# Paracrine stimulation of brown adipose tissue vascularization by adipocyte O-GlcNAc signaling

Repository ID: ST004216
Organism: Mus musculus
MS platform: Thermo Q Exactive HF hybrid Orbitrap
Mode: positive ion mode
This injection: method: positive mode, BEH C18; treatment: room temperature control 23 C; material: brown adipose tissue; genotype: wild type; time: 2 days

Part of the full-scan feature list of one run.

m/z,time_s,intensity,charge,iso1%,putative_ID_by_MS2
141.9588,14,5.8e6,-,-,
141.9589,16,5.4e6,-,-,
141.9589,24,5.5e6,-,-,
141.9589,28,5.8e6,-,-,
110.0089,33,1.8e7,1,3,
128.0194,33,1.7e7,1,13,
112.0871,33,7.5e6,1,6,
141.9588,33,6.6e6,-,-,
126.1028,33,5.1e6,1,8,C6H12N3+
156.0770,34,1.6e7,1,6,histidine; C6H9N3O2 [M+H]+
112.0871,34,7.7e6,1,5,
130.0864,35,2.2e7,1,6,
169.0950,35,7.0e6,1,7,
226.9517,35,9.5e6,1,3,
122.9247,36,3.6e7,1,1,
258.8994,36,3.1e7,1,3,
274.8733,36,2.9e7,1,4,
242.9255,36,2.5e7,1,4,
410.8483,36,7.8e6,1,5,
394.8743,36,7.1e6,1,7,
326.8867,36,6.9e6,1,4,
478.8360,36,6.8e6,1,8,
342.8607,36,5.7e6,1,4,
106.9507,36,5.6e6,-,-,
462.8620,36,5.4e6,1,7,
105.1104,36,5.3e6,-,-,
494.8102,36,5.2e6,1,7,
290.8472,37,8.5e6,1,3,
213.0751,37,8.5e6,1,7,
206.8862,37,6.4e6,-,-,
235.0570,37,5.1e6,-,-,
175.1192,38,7.1e7,1,7,Arginine; C6H14N4O2 [M+H]+
105.1104,38,2.7e7,1,3,
219.0268,38,2.4e7,1,6,
185.9601,38,7.4e6,-,-,
207.2070,38,6.1e6,-,-,
169.9861,38,5.3e6,-,-,
104.1071,38,4.2e8,1,0,C5H14NO+
203.0529,38,4.0e7,1,6,
106.0500,38,3.8e7,1,3,C3H7NO3 [M+H]+
148.0041,38,3.3e7,1,2,
296.0659,38,2.0e7,1,7,
265.1118,38,1.4e7,1,15,
169.0586,38,1.3e7,-,-,
265.2122,38,1.1e7,-,-,
185.0326,38,1.0e7,-,-,
162.1126,39,8.1e8,1,0,C7H16NO3+
163.1159,39,6.9e7,1,3,
126.0221,39,6.6e7,1,2,C2H7NO3S [M+H]+
120.0657,39,3.9e7,1,7,
280.0920,39,1.9e7,1,9,
118.0863,39,1.7e7,-,-,
163.9779,39,1.3e7,-,-,
133.0609,39,1.2e7,1,4,
231.0646,39,5.1e6,-,-,
258.1100,39,3.1e8,1,9,
148.0605,39,8.9e7,1,9,glutamic acid; C5H9NO4 [M+H]+
130.0500,39,8.2e7,1,6,
106.0500,39,2.5e7,1,5,C3H7NO3 [M+H]+
184.0736,39,2.3e7,1,6,C7H15KNO2+
216.0634,39,1.9e7,1,6,
102.0551,39,1.3e7,1,4,
251.0367,39,9.9e6,1,5,
114.0664,39,8.4e6,-,-,
84.0445,39,7.5e6,1,5,
215.0699,39,5.8e6,-,-,
147.0766,40,1.2e8,1,7,Glutamine; C5H10N2O3 [M+H]+
130.0501,40,8.7e7,1,5,
90.0551,40,6.0e7,1,5,
279.1914,40,1.1e7,-,-,
221.1862,40,9.9e6,1,10,
176.1032,40,7.6e6,1,7,
118.0864,40,1.6e8,-,-,
126.0221,40,5.8e7,1,2,C2H7NO3S [M+H]+
120.1021,40,1.8e7,1,5,
146.1178,40,1.3e7,-,-,C7H16NO2+
237.1810,40,9.1e6,1,10,
134.0449,41,4.1e7,1,4,C4H7NO4 [M+H]+
249.1559,41,1.7e7,1,9,
203.1505,41,1.0e7,1,8,
133.0739,41,9.4e6,-,-,
132.0749,41,7.0e6,-,-,
263.1463,41,5.2e6,-,-,
116.0708,41,1.9e8,1,6,
134.1176,41,1.4e8,-,-,
123.0554,41,1.1e8,1,10,
115.0368,41,1.6e7,1,2,
102.0915,41,5.1e6,-,-,
204.1233,42,1.4e8,1,10,C9H18NO4+
160.1334,42,1.4e8,1,8,C8H18NO2+
230.0960,42,3.6e7,1,9,Ergothioneine; C9H15N3O2S [M+H]+
72.0809,42,2.0e7,1,10,
248.1494,42,1.6e7,1,11,
244.0929,42,1.5e7,1,13,
162.0763,42,1.2e7,1,7,
238.0136,42,7.3e6,1,6,
132.1019,42,7.1e6,-,-,
248.1130,42,6.7e6,1,11,
176.1284,42,6.5e6,-,-,
173.0924,42,5.6e6,-,-,
102.1279,42,5.4e6,-,-,
70.0653,42,5.1e6,-,-,
123.0554,42,1.6e8,1,7,
137.0460,42,1.2e8,1,6,
116.0709,42,1.2e8,1,9,
269.0881,42,1.1e7,1,13,
119.0898,42,1.1e7,1,7,
113.0347,42,7.9e6,1,6,
169.0359,42,6.5e6,-,-,
118.0864,43,2.0e8,1,5,
153.0409,43,3.4e7,1,5,
182.0815,44,9.4e7,1,0,C9H12NO3+
165.0549,44,1.6e7,1,10,
218.1389,44,1.5e7,1,8,
136.0760,44,1.3e7,1,7,C8H10NO+
183.0848,44,9.9e6,1,4,
150.0585,44,8.8e7,1,6,Methionine; C5H11NO2S [M+H]+
133.0320,44,2.2e7,1,5,C5H9O2S+
150.0585,46,5.9e7,-,-,Methionine; C5H11NO2S [M+H]+
123.0554,47,6.4e7,-,-,
132.0769,50,7.0e6,-,-,
172.9772,51,1.2e7,1,4,
275.0524,54,6.7e6,1,8,
98.9841,55,2.1e8,1,0,
118.0863,55,2.0e7,-,-,
98.9841,55,2.3e8,1,0,
261.0368,55,9.1e6,1,7,
207.0054,55,7.4e6,1,6,C6H8O6P+
192.0868,55,5.1e6,1,6,C7H14NO5+
127.0390,55,5.0e6,1,6,C6H7O3+
225.0159,55,5.0e6,1,7,C6H10O7P+
123.0553,56,7.5e7,1,16,
196.9612,56,2.3e7,-,-,
243.0263,56,1.2e7,1,7,C6H12O8P+
247.0576,56,7.5e6,1,6,
109.0285,56,6.7e6,1,9,C6H5O2+
98.9842,56,2.4e8,1,0,
348.0700,57,1.9e7,1,10,
150.0584,57,3.6e7,-,-,Methionine; C5H11NO2S [M+H]+
169.0357,57,1.3e7,1,5,Uric acid; C5H4N4O3 [M+H]+
204.1232,57,1.1e7,1,11,C9H18NO4+
137.0459,58,1.5e8,1,6,
153.0408,58,3.8e7,-,-,
123.0553,58,2.7e8,1,0,
124.0587,58,1.9e7,1,3,
308.0909,58,9.2e6,1,9,
133.0319,60,1.6e7,1,5,C5H9O2S+
137.0460,60,4.9e7,-,-,
113.0347,60,5.8e6,-,-,C4H5N2O2+
98.9843,61,9.1e7,-,-,
182.0814,61,2.7e7,1,10,C9H12NO3+
153.0409,62,9.7e7,-,-,
113.0000,62,6.2e6,1,1,
113.0348,62,6.6e6,1,5,C4H5N2O2+
307.0833,63,3.0e7,2,24,
130.0501,68,6.8e6,1,7,
98.9843,68,1.7e7,-,-,
137.0461,69,5.3e6,-,-,
98.9843,69,1.6e7,-,-,
86.0965,71,8.1e6,-,-,C5H12N+
172.9772,71,5.1e6,-,-,
132.1020,72,5.5e7,-,-,
86.0965,72,1.2e7,-,-,C5H12N+
86.0965,72,1.3e7,-,-,C5H12N+
135.1208,79,4.0e7,1,7,
86.0965,79,2.6e7,-,-,C5H12N+
364.0653,79,5.1e6,1,11,
132.1020,80,1.8e8,1,7,
137.0459,81,1.0e7,-,-,
135.1208,81,4.4e7,1,6,
86.0966,81,3.0e7,1,7,C5H12N+
132.1020,82,2.0e8,1,7,
86.0965,82,3.5e7,1,6,C5H12N+
86.0965,83,3.2e7,1,6,C5H12N+
132.1020,85,1.8e8,-,-,
86.0965,85,2.8e7,-,-,C5H12N+
137.0459,86,1.5e7,-,-,
172.9772,86,9.7e6,-,-,
98.9844,86,5.4e6,-,-,
132.1020,87,1.7e8,-,-,
135.1208,88,3.1e7,-,-,
137.0459,89,2.9e7,-,-,
133.1055,91,9.5e6,-,-,
89.1154,91,5.4e6,-,-,
86.0966,92,2.0e7,-,-,C5H12N+
132.1020,93,1.4e8,1,7,
137.0459,93,3.9e7,1,6,
135.1208,93,3.4e7,1,0,
269.0881,93,1.0e7,1,11,
349.0543,94,3.4e7,1,11,
86.0965,94,2.2e7,-,-,C5H12N+
89.1154,94,5.4e6,-,-,
135.1209,94,2.9e7,-,-,
132.1020,97,1.4e8,1,0,
86.0965,97,2.1e7,-,-,C5H12N+
133.1056,97,6.9e6,-,-,
141.9588,98,5.1e6,-,-,
172.9772,98,1.0e7,-,-,
132.1021,103,5.9e6,-,-,
141.9588,106,5.2e6,-,-,
172.9772,114,1.1e7,-,-,
172.9772,116,1.1e7,-,-,
141.9588,116,5.1e6,-,-,
172.9772,119,1.1e7,1,3,
141.9588,119,5.2e6,-,-,
141.9588,130,5.0e6,-,-,
172.9772,132,1.1e7,-,-,
141.9589,134,5.1e6,-,-,
120.0808,149,3.5e7,-,-,C8H10N+
141.9588,150,5.7e6,-,-,
120.0809,151,7.3e7,-,-,C8H10N+
175.1166,152,9.4e7,-,-,
167.0896,152,2.5e7,-,-,
174.1134,152,7.5e6,-,-,
120.0810,153,8.7e7,-,-,C8H10N+
172.9773,154,8.9e6,-,-,
141.9589,154,5.8e6,-,-,
103.0544,156,1.0e7,1,9,
166.0864,156,4.1e8,1,10,C9H12NO2+
175.1166,156,1.6e8,1,0,
120.0809,156,1.4e8,1,9,C8H10N+
128.1078,156,4.1e7,1,0,
174.1134,156,1.3e7,-,-,
172.9773,156,8.1e6,-,-,
141.9588,156,5.8e6,1,3,
167.0897,157,4.4e7,1,4,
120.0810,157,8.8e7,1,15,C8H10N+
163.9769,158,7.7e6,-,-,
141.9588,166,5.0e6,-,-,
163.9767,170,8.3e6,-,-,
220.1180,181,6.1e7,1,10,pantothenic acid; C9H17NO5 [M+H]+
163.9768,181,9.5e6,-,-,
242.1000,181,6.7e6,1,10,
141.9588,181,5.2e6,-,-,
247.1288,185,9.0e6,1,11,aspartylleucine; C10H18N2O5 [M+H]+
163.9767,191,1.1e7,-,-,
210.1284,192,1.5e8,1,20,
209.1225,192,8.5e6,1,19,
141.9588,192,5.9e6,-,-,
191.0896,193,1.5e7,1,4,
193.1017,193,3.7e7,1,14,
210.1283,194,2.7e8,1,10,
192.0957,194,8.6e7,1,0,
209.1224,194,2.2e7,1,7,
191.0895,194,2.1e7,1,3,
205.0971,195,1.3e8,1,13,Tryptophan; C11H12N2O2 [M+H]+
188.0706,195,7.9e7,1,12,
141.9587,195,5.9e6,1,5,
172.9772,195,5.1e6,-,-,
163.9768,197,1.1e7,-,-,
163.9767,206,1.1e7,-,-,
141.9588,206,5.1e6,-,-,
163.9768,217,1.1e7,-,-,
163.9767,225,1.1e7,-,-,
163.9768,245,1.1e7,-,-,
163.9768,250,1.1e7,-,-,
457.2659,259,7.5e6,1,23,C21H37N4O7+
149.0235,261,5.7e6,1,9,
149.0236,263,5.7e6,1,9,
163.9768,271,1.0e7,-,-,
163.9768,278,1.0e7,-,-,
163.9768,284,1.0e7,-,-,
109.1013,321,7.4e6,-,-,C8H13+
145.1225,322,6.2e6,1,13,
109.1013,322,1.1e8,1,10,C8H13+
167.1044,323,5.2e7,1,8,
127.1119,323,2.1e7,1,9,C8H15O+
110.1046,323,9.7e6,1,4,
218.2116,333,6.0e6,1,13,
163.0607,343,8.4e6,1,6,
163.9768,344,8.1e6,-,-,
163.9768,360,6.6e6,-,-,
139.1119,367,1.3e7,1,10,Isophorone; C9H14O [M+H]+
264.2321,379,8.3e6,1,19,C17H30NO+
183.1358,390,1.9e7,1,10,
246.2427,405,8.8e6,1,15,C14H32NO2+
135.0805,406,6.0e6,1,10,C9H11O+
84.9598,406,5.4e6,-,-,
261.1096,410,5.6e6,1,14,
84.9598,410,5.5e6,-,-,
84.9598,416,5.5e6,-,-,
84.9597,418,5.4e6,-,-,
84.9597,421,5.5e6,-,-,
84.9598,422,5.1e6,-,-,
84.9597,423,5.5e6,-,-,
158.1541,426,7.2e6,1,10,C9H20NO+
244.1906,428,5.3e6,1,14,C13H26NO3+
228.1958,432,1.3e7,1,15,
73.0649,434,5.8e6,-,-,
84.9598,434,5.7e6,-,-,
84.9597,437,5.6e6,-,-,
790.3794,441,5.7e6,1,44,
387.1800,442,9.2e7,1,25,C22H27O6+
404.2067,442,4.7e7,1,23,C22H30NO6+
409.1620,442,2.5e7,1,23,
432.2381,442,6.6e6,1,26,C24H34NO6+
267.1227,442,6.2e6,1,15,C14H19O5+
105.0700,442,5.8e6,1,9,
84.9598,443,5.7e6,-,-,
84.9598,451,5.4e6,-,-,
274.2739,454,2.3e8,1,18,
84.9598,454,6.4e6,-,-,
141.9588,454,5.0e6,-,-,
318.3002,455,8.1e6,1,19,
311.1852,456,9.8e6,1,18,C17H27O5+
230.2478,459,8.8e6,1,15,
84.9598,460,5.7e6,-,-,
186.2218,463,1.0e7,1,13,C12H28N+
84.9597,464,6.1e6,-,-,
272.2581,465,5.0e7,1,17,
195.1017,465,1.1e7,1,12,
258.2425,468,4.7e7,1,16,
84.9597,469,6.1e6,-,-,
84.9598,471,6.0e6,-,-,
415.2112,473,8.1e7,1,27,
432.2379,473,4.5e7,1,26,
437.1933,473,2.3e7,1,27,
172.1697,473,1.8e7,1,11,C10H22NO+
149.0962,473,1.6e7,1,11,C10H13O+
460.2694,473,6.6e6,1,26,C26H38NO6+
236.0881,473,5.2e6,2,24,
119.0856,473,5.2e6,1,9,
141.9587,475,5.0e6,-,-,
228.1958,479,9.0e6,1,14,
84.9597,480,6.0e6,-,-,
84.9598,485,6.3e6,-,-,
279.1015,485,2.7e7,1,19,C18H15O3+
325.1433,485,1.3e7,1,21,C20H21O4+
347.1253,485,1.1e7,1,21,
415.2117,486,8.6e6,1,27,
84.9598,488,6.3e6,-,-,
302.3054,489,1.8e7,1,19,
79.5590,489,5.7e6,-,-,
229.1412,489,5.5e6,-,-,
318.2416,489,6.7e8,1,20,
340.2237,489,1.0e8,1,19,
317.2388,489,1.0e7,-,-,
635.4768,489,8.4e6,1,36,
363.2997,489,5.8e6,1,23,
116.9860,492,5.0e6,-,-,
73.0649,493,6.6e6,-,-,
241.1775,494,1.2e7,1,13,
183.1358,494,7.4e6,1,10,
73.0649,495,9.0e6,-,-,
235.1693,497,1.5e7,1,17,C15H23O2+
84.9598,498,6.3e6,-,-,
277.1797,498,6.2e6,1,19,
73.0648,499,6.0e6,-,-,
186.1854,500,7.5e6,1,12,
296.2218,501,7.4e6,1,17,
249.1849,501,5.9e6,1,17,C16H25O2+
73.0649,504,6.7e6,-,-,
163.0755,506,2.6e7,1,12,C10H11O2+
365.1357,506,1.8e7,1,22,
343.1539,506,1.0e7,1,21,
360.1805,506,5.0e6,1,20,C20H26NO5+
84.9598,507,6.2e6,-,-,
191.0857,508,8.7e6,1,17,
149.0235,511,1.8e7,-,-,
337.2348,512,3.9e7,1,19,
332.2795,512,3.2e7,1,20,C18H38NO4+
315.2529,512,2.4e7,1,19,
279.2318,512,2.1e7,1,21,
297.2424,512,1.9e7,1,19,C18H33O3+
73.0649,512,8.2e6,-,-,
84.9598,513,6.5e6,-,-,
116.9860,513,5.3e6,1,3,
87.0806,513,6.8e6,-,-,
229.1411,513,5.2e6,-,-,
330.3367,514,5.5e6,1,22,C20H44NO2+
149.0235,516,5.7e7,1,12,
279.1591,516,9.5e7,1,18,C16H23O4+
301.1410,516,4.7e7,1,17,
205.0863,516,2.1e7,1,13,
73.0649,516,9.8e6,-,-,
87.0806,516,7.7e6,-,-,
280.2635,517,8.7e6,1,20,
73.0649,517,9.7e6,-,-,
87.0806,518,8.2e6,-,-,
116.9861,518,5.9e6,-,-,
200.2011,521,4.4e7,1,13,
222.1830,521,6.5e6,1,13,
229.1412,521,5.8e6,-,-,
296.2583,521,2.1e7,-,-,C18H34NO2+
73.0649,522,1.1e7,-,-,
84.9598,522,6.7e6,1,2,
318.2403,524,1.1e7,1,19,C18H33NNaO2+
84.9598,524,6.7e6,1,2,
280.2634,525,1.0e7,1,20,
320.2559,525,5.0e6,1,18,
301.2161,526,8.4e6,1,22,
116.9861,527,5.8e6,-,-,
73.0649,528,1.2e7,-,-,
87.0806,528,1.1e7,-,-,
84.9598,531,6.8e6,-,-,
279.2316,531,4.8e7,1,20,
319.2241,531,1.2e7,1,18,
295.2263,531,6.5e6,1,18,FA 18:3;O; C18H30O3 [M+H]+
309.2035,533,9.1e6,1,18,
199.1695,533,7.9e6,1,12,
